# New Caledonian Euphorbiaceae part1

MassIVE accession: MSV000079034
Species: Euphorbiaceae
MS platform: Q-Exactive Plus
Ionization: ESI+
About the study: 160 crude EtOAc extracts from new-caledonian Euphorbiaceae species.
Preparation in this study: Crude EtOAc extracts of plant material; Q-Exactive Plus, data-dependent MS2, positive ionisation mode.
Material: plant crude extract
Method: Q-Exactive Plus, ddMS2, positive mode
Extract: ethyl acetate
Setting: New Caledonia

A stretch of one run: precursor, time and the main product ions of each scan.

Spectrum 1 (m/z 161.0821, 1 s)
{53.035(6) | 54.034(10) | 58.083(4) | 68.050(28) | 79.030(11) | 91.883(5) | 93.045(68) | 95.060(10) | 96.045(24) | 97.097(5) | 108.056(5) | 111.056(6) | 119.060(21) | 120.056(86) | 120.995(5) | 121.064(31) | 134.071(21) | 161.082(100)}

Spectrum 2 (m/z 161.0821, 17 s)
{54.034(8) | 67.030(4) | 68.050(35) | 79.030(8) | 89.865(3) | 92.050(6) | 93.045(65) | 95.061(20) | 96.045(21) | 105.045(4) | 111.055(4) | 119.061(23) | 120.056(74) | 121.064(35) | 134.071(19) | 161.082(100)}

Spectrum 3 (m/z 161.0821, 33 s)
{54.034(14) | 66.034(3) | 67.030(6) | 68.050(35) | 69.045(4) | 79.029(6) | 92.050(8) | 93.045(59) | 95.061(20) | 96.045(20) | 107.061(4) | 108.056(5) | 111.055(6) | 119.061(18) | 120.056(81) | 121.064(25) | 134.071(19) | 161.082(100)}

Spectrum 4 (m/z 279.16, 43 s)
{149.023(100) | 165.791(6) | 167.145(7) | 199.922(6)}

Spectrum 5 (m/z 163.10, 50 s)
{55.935(1) | 71.930(2) | 71.941(5) | 72.938(25) | 84.960(1) | 89.940(1) | 90.948(12) | 99.948(2) | 107.951(1) | 108.958(1) | 111.968(2) | 112.967(11) | 113.964(100) | 115.943(2) | 130.977(2) | 131.974(31) | 133.953(2) | 154.990(2)}

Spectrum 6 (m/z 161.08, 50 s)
{55.935(6) | 61.011(7) | 62.019(6) | 70.942(24) | 71.930(6) | 72.938(11) | 78.931(10) | 79.022(7) | 88.953(9) | 90.948(5) | 111.969(100) | 113.964(16) | 116.972(11) | 117.980(4) | 119.957(33) | 129.979(31) | 131.974(5) | 137.967(9)}

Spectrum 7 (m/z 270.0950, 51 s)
{61.011(7) | 62.019(54) | 63.027(20) | 79.022(6) | 81.031(15) | 85.946(4) | 162.951(14) | 163.960(7) | 165.975(3) | 179.955(7) | 185.042(23) | 191.955(6) | 209.965(5) | 243.084(37) | 270.094(100)}

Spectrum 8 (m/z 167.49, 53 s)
{61.011(23) | 62.019(8) | 62.991(19) | 71.930(11) | 72.938(10) | 78.014(33) | 79.022(61) | 90.948(18) | 114.986(10) | 115.984(8) | 116.909(17) | 123.992(9) | 124.989(7) | 134.920(100) | 134.956(12) | 150.951(20) | 152.930(34) | 157.011(25)}

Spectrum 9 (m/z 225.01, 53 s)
{55.935(9) | 61.011(26) | 62.019(100) | 64.015(9) | 71.930(18) | 72.938(10) | 90.948(12) | 105.917(6) | 118.925(8) | 134.956(7) | 137.012(22) | 146.996(9) | 150.951(7) | 155.022(10) | 165.007(74) | 166.008(9) | 179.955(6) | 183.017(13)}

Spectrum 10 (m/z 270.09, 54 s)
{61.011(26) | 62.019(100) | 63.027(44) | 67.935(4) | 79.022(24) | 102.948(8) | 118.943(9) | 147.964(3) | 162.951(29) | 163.959(27) | 165.974(9) | 179.954(24) | 181.969(10) | 185.042(7) | 191.954(12) | 209.965(25) | 227.975(4) | 243.084(11)}

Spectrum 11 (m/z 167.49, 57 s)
{61.011(23) | 62.991(13) | 71.930(11) | 72.938(8) | 78.014(26) | 79.022(51) | 89.940(6) | 90.948(18) | 114.986(6) | 116.909(18) | 134.920(100) | 134.956(9) | 139.000(6) | 141.016(7) | 143.967(7) | 150.951(17) | 152.930(34) | 157.011(41)}

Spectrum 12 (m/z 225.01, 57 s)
{55.935(10) | 61.011(19) | 62.019(100) | 63.022(6) | 64.015(9) | 71.930(16) | 72.938(10) | 90.948(11) | 105.917(6) | 118.925(6) | 137.012(24) | 146.996(10) | 150.951(6) | 151.959(6) | 155.022(12) | 165.007(84) | 166.008(11) | 183.017(14)}

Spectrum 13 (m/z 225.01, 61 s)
{55.935(10) | 61.011(16) | 62.019(93) | 64.015(8) | 71.930(15) | 72.938(7) | 90.948(14) | 105.917(6) | 118.925(8) | 134.956(5) | 137.012(27) | 146.996(11) | 150.951(7) | 151.959(6) | 155.022(15) | 165.007(100) | 166.008(13) | 183.017(16)}

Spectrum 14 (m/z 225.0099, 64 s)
{55.935(11) | 61.011(13) | 62.019(99) | 63.022(5) | 64.015(9) | 71.930(16) | 72.938(8) | 90.948(11) | 114.091(6) | 118.925(7) | 137.012(30) | 146.996(12) | 150.951(8) | 155.022(13) | 165.007(100) | 166.008(14) | 178.946(5) | 183.017(17)}

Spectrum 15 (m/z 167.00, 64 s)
{61.011(23) | 62.991(9) | 71.930(12) | 72.938(7) | 78.014(20) | 79.022(46) | 90.948(15) | 114.986(6) | 116.909(18) | 134.920(100) | 139.000(7) | 141.016(9) | 142.967(29) | 143.966(7) | 149.023(6) | 150.951(9) | 152.930(34) | 157.011(62)}

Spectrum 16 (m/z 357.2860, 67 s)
{61.011(2) | 96.081(13) | 113.108(5) | 114.091(88) | 115.095(3) | 131.118(31) | 209.165(22) | 226.190(7) | 227.175(100) | 228.178(8) | 244.202(56) | 245.206(6) | 322.248(10) | 323.255(1) | 339.275(14) | 340.259(31) | 341.260(7) | 357.286(51)}

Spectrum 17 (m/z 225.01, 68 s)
{55.935(10) | 61.011(13) | 62.019(91) | 64.015(8) | 71.930(15) | 72.938(8) | 90.948(10) | 118.925(8) | 134.956(7) | 136.935(5) | 137.012(25) | 146.995(14) | 150.951(7) | 155.022(15) | 165.006(100) | 166.007(11) | 178.945(5) | 183.017(16)}

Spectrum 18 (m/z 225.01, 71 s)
{55.935(12) | 61.011(12) | 62.019(89) | 64.015(7) | 71.930(15) | 72.938(7) | 81.070(5) | 90.948(13) | 105.917(5) | 118.925(8) | 136.935(5) | 137.011(27) | 146.996(12) | 150.951(5) | 155.022(12) | 165.006(100) | 166.007(15) | 183.017(15)}

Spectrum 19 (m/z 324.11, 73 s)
{61.011(16) | 92.908(8) | 150.952(14) | 182.069(8) | 193.814(8) | 197.911(11) | 228.928(100) | 230.907(14) | 245.931(52) | 246.938(97) | 263.942(76)}

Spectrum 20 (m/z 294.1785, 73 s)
{191.954(1) | 216.978(2) | 234.988(12) | 294.178(100)}

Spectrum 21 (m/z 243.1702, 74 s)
{67.055(1) | 84.960(4) | 85.065(39) | 86.068(2) | 113.060(30) | 114.063(2) | 114.091(100) | 115.095(5) | 131.118(13) | 162.973(1) | 182.980(1) | 183.969(1) | 208.133(3) | 225.160(1) | 227.174(1) | 243.170(2)}

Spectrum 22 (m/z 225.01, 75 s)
{55.935(8) | 61.011(12) | 62.019(87) | 64.015(6) | 71.930(15) | 72.938(7) | 90.948(11) | 96.081(8) | 118.925(6) | 137.012(31) | 146.996(13) | 151.959(7) | 155.022(15) | 155.974(6) | 165.006(100) | 166.007(12) | 183.017(15) | 208.133(8)}

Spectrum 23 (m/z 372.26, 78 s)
{50.965(5) | 67.907(6) | 89.060(100) | 105.910(6) | 105.997(6) | 133.085(41) | 136.922(5) | 225.885(24) | 294.954(41) | 297.243(6)}

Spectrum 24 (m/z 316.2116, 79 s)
{57.071(3) | 64.930(2) | 84.081(3) | 85.065(4) | 99.044(4) | 102.091(3) | 114.091(5) | 115.039(5) | 123.117(4) | 159.065(31) | 176.091(24) | 209.189(2) | 216.123(100) | 216.143(5) | 217.125(3) | 267.300(2) | 272.286(2) | 316.211(16)}

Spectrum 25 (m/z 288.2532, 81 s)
{62.061(15) | 64.086(6) | 69.070(8) | 84.081(1) | 85.065(5) | 102.092(100) | 103.095(4) | 123.116(4) | 128.107(5) | 146.117(2) | 184.169(4) | 202.180(21) | 203.183(2) | 288.253(38)}

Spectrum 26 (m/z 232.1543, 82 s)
{55.055(5) | 69.070(3) | 79.022(1) | 83.049(2) | 96.081(5) | 97.065(1) | 101.060(5) | 114.091(100) | 115.076(3) | 115.095(5) | 132.102(18) | 214.143(24) | 215.147(3)}

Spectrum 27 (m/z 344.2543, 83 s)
{69.070(1) | 89.060(13) | 96.081(5) | 113.107(1) | 114.091(100) | 115.095(4) | 131.118(18) | 133.086(5) | 195.149(2) | 214.144(3) | 226.191(1) | 227.175(34) | 228.159(14) | 228.179(3) | 244.201(14) | 326.205(1) | 326.243(17) | 327.226(12)}

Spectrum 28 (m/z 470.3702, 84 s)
{96.081(22) | 113.107(13) | 114.091(100) | 131.118(17) | 209.165(50) | 226.191(19) | 227.175(91) | 228.158(12) | 228.179(11) | 244.202(60) | 322.248(41) | 339.275(14) | 340.259(44) | 357.286(54) | 435.332(8) | 452.359(23) | 453.344(30) | 470.369(66)}

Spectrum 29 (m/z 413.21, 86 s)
{84.979(1) | 142.878(1) | 203.052(11) | 217.958(1) | 248.056(1) | 301.142(2) | 330.682(1) | 342.029(1) | 370.967(2) | 413.214(100)}

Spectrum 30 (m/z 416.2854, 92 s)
{60.088(3) | 89.060(100) | 133.086(29) | 393.756(3)}

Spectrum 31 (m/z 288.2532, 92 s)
{57.070(1) | 62.061(31) | 69.070(11) | 84.081(7) | 85.065(3) | 102.092(45) | 103.095(1) | 123.117(3) | 128.107(3) | 146.117(2) | 148.133(6) | 184.169(38) | 185.173(3) | 188.164(23) | 189.168(2) | 202.180(36) | 203.183(3) | 288.253(100)}

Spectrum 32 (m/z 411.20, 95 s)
{53.969(1) | 70.894(1) | 114.092(1) | 116.981(1) | 203.053(21) | 231.135(16) | 232.139(2) | 338.256(2) | 353.157(20) | 411.199(100)}

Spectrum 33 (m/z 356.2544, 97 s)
{69.070(2) | 85.065(11) | 96.081(7) | 112.076(2) | 113.060(9) | 113.107(3) | 114.091(100) | 115.095(4) | 131.118(12) | 166.122(2) | 190.123(5) | 207.149(2) | 208.133(21) | 209.136(2) | 226.191(3) | 227.175(15) | 228.159(2) | 244.201(6)}

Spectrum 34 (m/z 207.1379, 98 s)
{67.055(14) | 85.065(15) | 93.070(9) | 95.086(100) | 105.070(11) | 107.086(23) | 119.049(11) | 119.086(30) | 121.101(14) | 123.080(73) | 147.044(9) | 147.117(16) | 149.096(56) | 161.132(25) | 165.127(11) | 184.969(17) | 189.127(22) | 207.138(29)}

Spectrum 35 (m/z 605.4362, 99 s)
{111.980(1) | 191.803(1) | 478.249(1) | 535.863(1) | 605.435(100)}

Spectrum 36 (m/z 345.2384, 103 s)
{55.055(4) | 69.071(2) | 96.081(8) | 101.060(2) | 114.091(100) | 115.076(4) | 115.095(3) | 132.102(16) | 137.060(4) | 184.036(1) | 195.148(1) | 214.143(3) | 227.175(8) | 228.159(59) | 229.162(5) | 245.186(17) | 327.227(25) | 328.231(3)}

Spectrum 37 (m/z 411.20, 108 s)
{63.022(3) | 74.917(3) | 107.113(3) | 114.013(3) | 156.139(4) | 159.153(3) | 274.874(3) | 411.199(100)}

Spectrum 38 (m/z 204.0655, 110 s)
{84.960(4) | 162.055(100) | 162.973(1) | 163.058(7) | 180.984(1) | 190.050(29) | 191.053(2) | 204.065(36)}

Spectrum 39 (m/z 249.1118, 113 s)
{129.070(26) | 131.085(33) | 141.070(9) | 143.086(12) | 144.057(9) | 157.065(12) | 159.080(75) | 161.096(24) | 169.076(5) | 171.080(13) | 187.075(48) | 188.925(11) | 189.091(29) | 199.076(8) | 204.078(33) | 216.078(10) | 231.101(20) | 249.112(100)}

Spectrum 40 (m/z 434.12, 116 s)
{283.059(91) | 284.063(39) | 295.060(9) | 309.074(15) | 313.070(100) | 314.074(46) | 323.091(24) | 324.093(12) | 337.070(33) | 338.073(15) | 349.070(13) | 351.085(11) | 361.068(8) | 367.081(10) | 379.081(12) | 380.084(8) | 397.091(17) | 398.095(10)}

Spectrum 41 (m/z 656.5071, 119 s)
{100.131(4) | 114.091(100) | 165.031(4) | 209.165(5) | 227.175(19) | 228.159(19) | 244.201(6) | 253.853(4) | 325.212(4) | 341.241(16) | 357.283(5) | 470.365(5) | 507.852(4) | 638.156(4)}

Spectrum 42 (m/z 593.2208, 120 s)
{89.060(6) | 95.010(5) | 113.021(28) | 157.048(5) | 185.041(38) | 185.057(7) | 201.036(7) | 203.052(6) | 219.062(5) | 234.086(100) | 235.092(17) | 326.257(5) | 365.121(6) | 367.139(6) | 381.115(18) | 396.139(26) | 409.144(8) | 593.219(71)}

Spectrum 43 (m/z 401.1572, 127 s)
{65.026(20) | 65.030(10) | 84.032(5) | 158.946(4) | 204.076(100) | 205.080(4) | 323.909(5) | 401.157(100)}

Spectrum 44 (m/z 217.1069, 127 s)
{55.055(10) | 83.050(19) | 83.086(3) | 85.065(4) | 87.044(6) | 89.024(5) | 89.060(9) | 101.060(15) | 111.044(63) | 112.047(3) | 127.075(8) | 129.055(10) | 155.070(100) | 156.074(7) | 157.011(4) | 173.081(42) | 174.084(3) | 217.107(21)}

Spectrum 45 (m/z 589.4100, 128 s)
{64.830(2) | 589.412(100)}

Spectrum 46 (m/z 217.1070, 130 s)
{55.055(8) | 61.011(5) | 64.028(8) | 83.050(18) | 83.086(4) | 85.065(4) | 87.045(5) | 89.024(4) | 89.060(8) | 101.060(16) | 111.044(59) | 127.075(8) | 129.054(11) | 155.070(100) | 156.073(8) | 157.011(24) | 173.081(40) | 217.106(27)}

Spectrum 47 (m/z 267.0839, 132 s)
{64.971(67) | 73.047(55) | 91.058(100) | 166.044(17) | 181.068(13) | 208.091(54) | 220.882(12) | 239.146(48) | 245.829(9) | 249.145(10)}

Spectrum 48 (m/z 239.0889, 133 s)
{55.935(7) | 70.066(7) | 89.060(23) | 158.154(13) | 180.138(13) | 191.911(7) | 195.008(6) | 239.088(100)}

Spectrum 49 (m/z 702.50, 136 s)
{64.269(2) | 702.496(100)}

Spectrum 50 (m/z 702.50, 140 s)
{65.804(1) | 702.496(100)}

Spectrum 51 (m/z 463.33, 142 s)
{63.963(5) | 114.091(5) | 286.045(3) | 301.070(61) | 302.073(10) | 463.325(100)}

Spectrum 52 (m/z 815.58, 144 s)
{64.071(2) | 64.075(4) | 710.551(1) | 815.580(100)}

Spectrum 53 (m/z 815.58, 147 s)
{64.007(7) | 64.011(2) | 223.252(1) | 233.294(1) | 475.196(1) | 815.580(100)}

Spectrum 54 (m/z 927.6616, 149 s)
{927.661(100)}

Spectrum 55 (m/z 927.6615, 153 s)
{927.661(100)}

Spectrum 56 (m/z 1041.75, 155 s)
{1040.745(81) | 1041.747(100)}

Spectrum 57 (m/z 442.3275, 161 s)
{64.890(3) | 96.081(5) | 113.107(3) | 114.091(100) | 115.075(3) | 115.095(4) | 132.101(5) | 197.165(2) | 209.164(7) | 226.191(3) | 227.175(9) | 228.159(33) | 229.162(3) | 245.185(12) | 340.260(5) | 341.243(11) | 342.244(2) | 358.270(6)}

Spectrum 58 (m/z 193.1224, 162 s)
{55.055(12) | 63.990(20) | 71.050(8) | 91.055(9) | 93.070(14) | 99.044(40) | 105.070(40) | 107.086(14) | 119.085(33) | 133.065(8) | 133.101(100) | 134.104(8) | 135.044(7) | 147.117(37) | 151.112(6) | 157.102(9) | 175.112(15) | 193.122(15)}

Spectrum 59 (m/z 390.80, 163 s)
{57.071(10) | 69.070(1) | 71.086(11) | 96.081(5) | 97.065(1) | 113.108(1) | 114.092(100) | 115.095(6) | 131.118(4) | 149.023(95) | 150.026(3) | 167.033(1) | 209.165(6) | 226.190(3) | 227.175(5) | 228.159(11) | 322.249(4) | 341.243(1)}

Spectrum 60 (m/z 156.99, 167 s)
{53.940(5) | 61.011(2) | 72.937(3) | 74.938(15) | 78.997(11) | 92.948(6) | 97.008(28) | 106.992(66) | 110.071(5) | 112.976(1) | 113.964(3) | 114.966(3) | 115.964(53) | 125.002(100) | 126.955(8) | 133.950(3) | 133.974(13) | 144.965(3)}

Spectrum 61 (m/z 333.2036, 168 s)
{53.029(3) | 114.091(5) | 187.090(3) | 233.115(7) | 315.191(6) | 333.202(100)}

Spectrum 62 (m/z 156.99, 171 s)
{53.940(5) | 72.937(3) | 74.938(14) | 78.997(11) | 86.973(2) | 92.948(5) | 97.008(29) | 106.992(62) | 110.071(5) | 113.964(3) | 114.966(2) | 115.964(46) | 125.002(100) | 126.955(7) | 133.950(4) | 133.974(10) | 144.966(3) | 151.961(2)}

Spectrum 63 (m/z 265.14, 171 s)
{66.076(5) | 67.020(6) | 177.088(51) | 208.182(6) | 233.114(100) | 234.116(9)}

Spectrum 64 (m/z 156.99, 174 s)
{53.940(6) | 61.011(2) | 72.938(3) | 74.938(16) | 78.997(11) | 92.948(6) | 97.008(28) | 106.992(63) | 110.071(4) | 113.964(2) | 114.965(3) | 115.964(52) | 125.002(100) | 126.955(7) | 133.950(4) | 133.974(14) | 144.966(3) | 151.960(2)}

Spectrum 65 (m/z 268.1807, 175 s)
{74.097(100) | 75.100(3) | 91.058(2) | 175.123(12) | 195.091(42) | 196.094(4) | 268.180(14)}

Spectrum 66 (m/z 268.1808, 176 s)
{74.097(100) | 75.100(9) | 147.092(2) | 175.123(11) | 176.126(3) | 195.091(44) | 196.095(13) | 268.180(11)}

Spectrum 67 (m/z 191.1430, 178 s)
{67.055(12) | 71.050(33) | 85.065(13) | 95.049(11) | 95.086(17) | 105.070(22) | 107.086(63) | 109.101(77) | 121.101(55) | 123.080(18) | 131.085(46) | 133.101(37) | 135.080(41) | 145.101(15) | 147.117(25) | 149.132(19) | 173.132(54) | 191.143(100)}

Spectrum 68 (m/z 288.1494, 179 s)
{92.050(1) | 94.065(10) | 195.091(100) | 196.095(8) | 288.149(64)}

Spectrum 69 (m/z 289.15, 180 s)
{92.050(2) | 94.065(9) | 195.091(100) | 196.095(22) | 289.152(24)}

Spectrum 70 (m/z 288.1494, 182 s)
{94.065(9) | 195.091(100) | 196.095(10) | 288.149(66)}

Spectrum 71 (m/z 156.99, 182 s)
{53.940(6) | 72.937(3) | 74.938(18) | 78.997(11) | 92.948(6) | 97.008(29) | 105.955(1) | 106.992(63) | 110.071(4) | 113.964(4) | 114.966(3) | 115.964(60) | 125.002(100) | 126.955(8) | 133.950(3) | 133.974(13) | 144.966(3) | 151.960(2)}

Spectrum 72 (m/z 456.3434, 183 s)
{69.070(2) | 96.081(3) | 113.108(2) | 114.091(100) | 115.095(3) | 132.102(2) | 154.805(1) | 179.922(1) | 209.164(3) | 211.181(2) | 227.175(11) | 228.159(32) | 245.185(14) | 254.299(1) | 340.259(3) | 341.242(14) | 358.268(6) | 361.097(2)}

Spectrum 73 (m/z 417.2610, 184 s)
{114.091(7) | 167.070(37) | 173.060(8) | 181.049(8) | 200.042(4) | 252.839(4) | 317.171(7) | 399.248(8) | 417.263(100)}

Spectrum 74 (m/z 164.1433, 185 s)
{55.935(9) | 72.938(12) | 81.070(2) | 84.960(5) | 90.948(7) | 93.070(2) | 95.049(2) | 100.024(3) | 105.935(2) | 107.085(5) | 113.964(39) | 119.085(3) | 120.102(2) | 121.101(2) | 123.955(2) | 131.974(13) | 137.012(3) | 164.143(100)}
